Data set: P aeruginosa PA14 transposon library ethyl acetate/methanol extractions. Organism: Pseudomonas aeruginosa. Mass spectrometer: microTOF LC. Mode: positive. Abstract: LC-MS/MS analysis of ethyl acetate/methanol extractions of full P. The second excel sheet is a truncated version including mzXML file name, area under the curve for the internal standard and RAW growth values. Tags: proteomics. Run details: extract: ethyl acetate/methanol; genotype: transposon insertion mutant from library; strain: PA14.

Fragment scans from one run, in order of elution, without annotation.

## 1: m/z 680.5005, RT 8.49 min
n|MZ|height
1|663.4392|305
2|608.3810|312
3|607.3867|749
4|553.3329|93
5|552.3284|240
6|551.3254|684
7|497.2545|93
8|496.2616|295
9|495.2610|1000
10|440.1967|122
11|439.2000|356
12|384.1448|103
13|383.1403|269
14|327.0680|88

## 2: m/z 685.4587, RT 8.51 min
n|MZ|height
1|609.3964|563
2|582.4324|414
3|553.3215|632
4|552.3435|690
5|551.3387|494
6|530.4374|391
7|497.2613|1000
8|496.2661|839
9|440.1960|529
10|439.2021|678
11|385.1386|690
12|384.1369|483
13|328.0857|414
14|308.1173|414

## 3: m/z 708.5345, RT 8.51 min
n|MZ|height
1|664.4553|158
2|663.4437|339
3|609.3961|119
4|608.3821|312
5|607.3887|686
6|553.3311|98
7|552.3334|295
8|551.3228|921
9|497.2673|116
10|496.2629|318
11|495.2586|1000
12|440.1936|145
13|439.1952|420
14|383.1392|98

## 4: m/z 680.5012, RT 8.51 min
n|MZ|height
1|664.4562|95
2|663.4502|278
3|609.3973|94
4|608.3976|288
5|607.3875|756
6|553.3213|76
7|552.3258|273
8|551.3262|1000
9|496.2632|490
10|495.2607|952
11|440.1948|261
12|439.1985|735
13|383.1341|191
14|363.1668|82

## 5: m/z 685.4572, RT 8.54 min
n|MZ|height
1|665.4535|539
2|610.1073|369
3|608.3842|708
4|566.5159|508
5|552.3250|985
6|497.2633|615
7|496.2788|600
8|495.2919|446
9|441.2008|631
10|440.1960|1000
11|439.1943|400
12|383.1260|431
13|373.1112|477
14|368.3371|354

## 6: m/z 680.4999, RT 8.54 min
n|MZ|height
1|664.4492|97
2|663.4548|385
3|608.3950|271
4|607.3870|840
5|553.3248|123
6|552.3268|225
7|551.3246|1000
8|496.2669|496
9|495.2611|961
10|440.2080|230
11|439.2030|743
12|383.1465|102
13|315.1740|92
14|307.1237|121

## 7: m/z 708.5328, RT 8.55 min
n|MZ|height
1|697.9541|142
2|664.4442|243
3|663.4586|618
4|608.3964|167
5|607.3889|1000
6|553.3272|132
7|552.3275|281
8|551.3266|455
9|496.2778|319
10|495.2625|649
11|440.1998|156
12|439.2048|413
13|383.1405|302
14|363.1684|101

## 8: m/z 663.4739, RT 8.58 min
n|MZ|height
1|609.3976|104
2|608.3836|152
3|607.3912|126
4|552.3284|108
5|551.3240|1000
6|496.2587|282
7|495.2684|729
8|440.1914|108
9|439.2053|558
10|383.1339|401
11|376.2690|123
12|327.0703|141
13|167.9228|97
14|133.0825|108

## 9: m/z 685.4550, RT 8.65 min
n|MZ|height
1|556.3364|539
2|496.2883|616
3|401.9799|513
4|354.2950|1000
5|327.0757|513
